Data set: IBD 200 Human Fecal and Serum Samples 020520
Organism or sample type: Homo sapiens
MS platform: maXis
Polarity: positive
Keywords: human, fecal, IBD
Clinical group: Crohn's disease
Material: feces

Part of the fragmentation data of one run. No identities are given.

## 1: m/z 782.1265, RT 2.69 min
144.0779 999
161.1050 282
622.0286 171
145.0823 80

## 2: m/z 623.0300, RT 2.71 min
623.0312 999
540.0037 714
477.9890 254
558.0134 183
475.9936 153
393.9713 126
455.9855 97
541.0095 87
413.9719 67
415.9652 62

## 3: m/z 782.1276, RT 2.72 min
144.0779 999
161.1037 453
145.0808 175
622.0247 170

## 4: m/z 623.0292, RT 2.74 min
623.0319 999
540.0065 830
558.0136 260
477.9883 223
475.9918 169
393.9661 138
541.0095 134
455.9876 110
413.9794 109
415.9713 95

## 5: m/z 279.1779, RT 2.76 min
107.0467 999
114.1000 148
149.0568 137
220.1288 135
108.0499 109
72.0778 81
219.1463 76
97.0749 40
143.0780 33
221.1335 33

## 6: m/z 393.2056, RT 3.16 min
393.2071 999
216.0835 330
300.1047 122
240.0872 119
58.9596 61
86.0949 60
230.1018 52
301.1076 46
100.9678 43
136.0715 42

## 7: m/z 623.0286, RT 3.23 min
623.0308 999
540.0050 868
477.9890 315
558.0156 271
475.9932 191
455.9855 125
413.9736 99
393.9673 98
541.0106 96
415.9713 94

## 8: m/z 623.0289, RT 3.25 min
623.0323 999
540.0062 881
477.9887 308
558.0159 251
475.9936 199
393.9677 162
415.9698 145
455.9874 142
413.9746 108
331.9516 80

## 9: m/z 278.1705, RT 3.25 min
124.0846 999
204.0419 549
120.0784 475
156.0092 470
108.0418 358
186.0304 280
92.0479 266
131.1263 226
107.0464 213
213.1107 162

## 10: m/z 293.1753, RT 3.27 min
107.0469 999
131.1263 919
114.1010 802
255.1010 728
214.1184 612
72.0796 556
139.0371 250
223.0698 235
97.0730 232
157.1058 221

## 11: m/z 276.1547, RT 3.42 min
120.0781 999
265.0814 203
131.1251 166
157.1025 113
263.0676 100
237.0897 75
247.0725 74
84.9577 70
229.0683 68
230.9523 67

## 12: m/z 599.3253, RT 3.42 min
599.3259 999
472.2136 41
508.5719 38

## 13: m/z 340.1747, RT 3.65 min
340.1758 999
337.6636 168
338.1656 73
120.0424 70
205.0917 55
280.9362 52
89.0548 50
271.1314 41
277.0912 40

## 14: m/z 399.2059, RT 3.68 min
399.2076 999
396.7032 211
115.9559 96
375.2007 85
396.2026 84
305.1587 77
306.9728 76

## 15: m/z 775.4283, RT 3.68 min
775.4304 999
157.0822 96
644.0137 39

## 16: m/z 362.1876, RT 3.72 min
362.1884 999
359.6811 84
360.1840 35
359.1731 33
133.0873 31
89.0567 24
337.1704 24
280.1326 22
252.0816 21

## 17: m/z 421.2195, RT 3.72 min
421.2222 999
418.7166 105
418.2136 104
331.2148 44
361.1806 41
121.0819 33
317.1594 32

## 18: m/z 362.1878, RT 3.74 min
362.1883 999
133.0842 83
320.8966 82
129.0998 79
134.1052 67
205.0414 64
207.0301 62
229.1222 62
359.1738 60
71.0685 59

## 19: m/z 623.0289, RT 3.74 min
623.0306 999
540.0050 821
477.9892 282
558.0131 244
475.9941 129
393.9700 89
415.9701 79
455.9846 66
413.9755 63
457.9793 58

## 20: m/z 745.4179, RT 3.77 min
745.4194 999

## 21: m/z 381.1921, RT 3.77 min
381.1935 999
359.1771 205
177.1081 118
196.0807 96
133.0823 82
121.0810 77
277.0957 69
89.0565 60
219.1491 60
262.1225 53

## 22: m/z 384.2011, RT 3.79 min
384.2012 999
381.6943 45
89.0596 25
249.1204 23
312.9089 23
382.1942 20
107.0479 19
277.0903 19
198.1290 19

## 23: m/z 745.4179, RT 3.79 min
745.4206 999
135.0898 16

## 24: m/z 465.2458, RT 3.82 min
465.2479 999
462.2376 145
462.7412 66
463.2382 51
264.0937 31
415.1913 26
351.1216 25
391.9112 24
133.0842 24
393.1388 23

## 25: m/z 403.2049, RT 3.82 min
403.2062 999
381.1921 94
133.0843 71
89.0568 53
166.0877 53
188.0993 53
84.0795 52
144.0775 52
240.1107 52
251.0737 46

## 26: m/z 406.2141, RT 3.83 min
406.2151 999
403.7095 70
89.0576 28
144.0726 26
404.2061 25
133.0863 22
177.1152 14
124.0749 13
120.0811 12
100.0754 12

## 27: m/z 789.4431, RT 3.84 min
789.4461 999

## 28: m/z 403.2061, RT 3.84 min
403.2062 999
177.1124 247
240.1078 177
309.3759 170
196.0850 162
270.1694 157
303.1192 149
348.9618 149

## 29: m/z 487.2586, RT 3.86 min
487.2610 999
484.2497 77
484.7556 44
243.1282 24
133.0821 24
448.1866 20
406.7087 20
237.0922 18
86.0949 18

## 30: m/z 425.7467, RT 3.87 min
180.0994 999
303.1702 466
89.0577 141
304.1713 108
144.0739 103
177.1074 80
235.1054 67
181.1070 58
124.0770 54
221.1349 50

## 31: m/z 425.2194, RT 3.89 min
425.2172 999
180.0995 657
303.1682 315
133.0829 199
89.0580 163
124.0743 125
181.0987 125
177.1102 96
129.1001 80
131.0011 77

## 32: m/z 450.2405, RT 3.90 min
450.2418 999
447.2366 81
447.7368 53
448.2374 14
308.1119 13
89.0582 10
133.0828 10
166.0829 9
221.1244 9
425.2174 8

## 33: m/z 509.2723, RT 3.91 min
509.2733 999
279.1672 65
506.2681 55
507.2635 37
261.1257 32
196.1019 32
506.7742 30
177.0993 28
120.0786 28
376.1768 27

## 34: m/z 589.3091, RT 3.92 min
589.3113 999
586.2898 136
586.8021 110
133.0810 55
587.3240 53
587.3008 44
402.2051 44

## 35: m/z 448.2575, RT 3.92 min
89.0580 999
202.0826 796
133.0831 753
188.0965 711
308.9311 677
166.0891 635
240.1112 576
445.2892 558
145.0197 533

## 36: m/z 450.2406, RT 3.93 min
450.2419 999
447.2318 69
447.7437 61
308.1137 22
221.1307 21
448.7282 21
120.0779 19
382.1467 19
304.1855 18
448.2320 18

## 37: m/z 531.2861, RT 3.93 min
531.2874 999
528.2791 97
528.7810 72
133.0840 51
89.0571 43
510.2836 35
150.0811 33
496.3164 31
89.1078 30
437.0246 29

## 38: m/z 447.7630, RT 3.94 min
133.0806 999
89.0571 657
185.1221 643
425.2241 581
310.9874 479
364.8527 452
319.3144 438
431.1914 397
177.1080 390

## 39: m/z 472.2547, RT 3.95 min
472.2551 999
229.1523 92
469.2444 48
470.2517 28
469.7467 20
219.1453 18
133.0835 13
89.0574 11
166.0860 11
228.9572 8

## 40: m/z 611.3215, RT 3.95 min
611.3261 999
608.3188 105
303.1646 81
609.3383 57
608.8177 57

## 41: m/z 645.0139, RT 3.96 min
645.0151 999
611.3223 560
619.8211 205
612.3411 196
479.0945 184
580.1116 177
611.8200 177

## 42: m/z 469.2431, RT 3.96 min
469.2460 999
89.0556 402
177.1093 382
166.0849 332
186.9990 292
319.1245 242
330.2423 229
391.1517 219
267.1252 193
357.6618 193

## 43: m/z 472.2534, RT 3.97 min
472.2559 999
229.1509 766
469.2498 149
219.1440 101
230.1570 91
120.0789 49
376.2263 40
180.0986 39
70.0642 33
382.8370 25

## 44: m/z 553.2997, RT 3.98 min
553.2999 999
551.2996 96
220.9313 73
550.2971 66
177.1098 56
386.1879 55
518.1249 55

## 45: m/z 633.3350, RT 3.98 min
633.3397 999
630.3201 187
630.8315 168
631.3342 82
133.0840 73
177.1125 54
419.2211 37
428.1185 35

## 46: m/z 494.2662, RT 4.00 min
494.2681 999
491.2584 41
492.2527 33
144.0753 30
491.7600 29
135.1002 22
492.7576 20
379.1759 19
288.9145 16
206.0799 15

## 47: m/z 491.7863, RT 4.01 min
133.0816 999
166.0857 876
229.1527 719
263.1355 675
422.8769 596
233.1691 552

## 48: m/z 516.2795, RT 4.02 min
516.2814 999
513.2682 58
514.2753 39
133.0814 36
513.7743 30
514.7724 26
141.1001 25
416.8316 24
144.0759 24
330.9137 23

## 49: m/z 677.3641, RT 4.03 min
677.3654 999
674.3503 135
675.3659 106
674.8514 78
89.0570 53
305.1636 53

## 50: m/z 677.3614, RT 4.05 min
677.3677 999
133.0823 142
674.3517 126
674.8597 115
675.3653 93
415.2529 57
675.8550 51
591.1275 42
221.1405 42
531.6879 39

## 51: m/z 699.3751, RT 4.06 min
699.3729 999
696.3648 140
696.8616 120
133.0819 104
177.1094 70
697.3718 63
644.0084 60
538.2951 45
89.0570 43
261.1230 41

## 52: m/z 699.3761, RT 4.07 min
699.3807 999
697.3743 162
696.3705 130
177.1109 75
133.0815 60
696.8702 58
644.0146 55
688.8966 37
604.0865 35
221.1364 35

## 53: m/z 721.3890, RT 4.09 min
721.3893 999
718.3748 122
718.8801 116
133.0837 89
95.0486 81
719.8790 80
126.0550 61
618.2055 50
518.9574 47
718.3246 44

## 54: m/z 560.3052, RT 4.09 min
560.3101 999
166.0893 61
326.1645 53
89.0571 53
558.6307 44

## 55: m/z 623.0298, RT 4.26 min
623.0312 999
540.0055 904
477.9877 293
558.0167 247
475.9948 171
393.9689 171
415.9716 97
413.9757 93
455.9857 92
351.9584 84

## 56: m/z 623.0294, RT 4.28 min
623.0301 999
540.0060 896
477.9890 307
558.0161 233
475.9930 197
393.9709 161
455.9833 127
413.9757 117
541.0050 88
415.9692 85

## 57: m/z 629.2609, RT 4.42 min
629.2659 999
506.1945 737
343.1627 369
507.1995 292
399.1196 222
622.0291 156
524.2034 152
505.1873 136
381.1072 117
613.2895 113

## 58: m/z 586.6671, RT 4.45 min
343.1632 999
467.2394 158
466.2317 110
464.2158 60
344.1673 58
465.2241 51

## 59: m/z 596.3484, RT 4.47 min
345.1696 999
344.1675 906
343.1633 557
593.3232 415
470.2631 396
468.2405 177
346.1725 166
469.2423 126
594.3248 126
596.3481 88

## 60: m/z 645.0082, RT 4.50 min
254.1444 999
144.0737 910
89.0595 831
133.0828 801
643.3699 761
190.1245 751
155.0984 643
191.7683 603
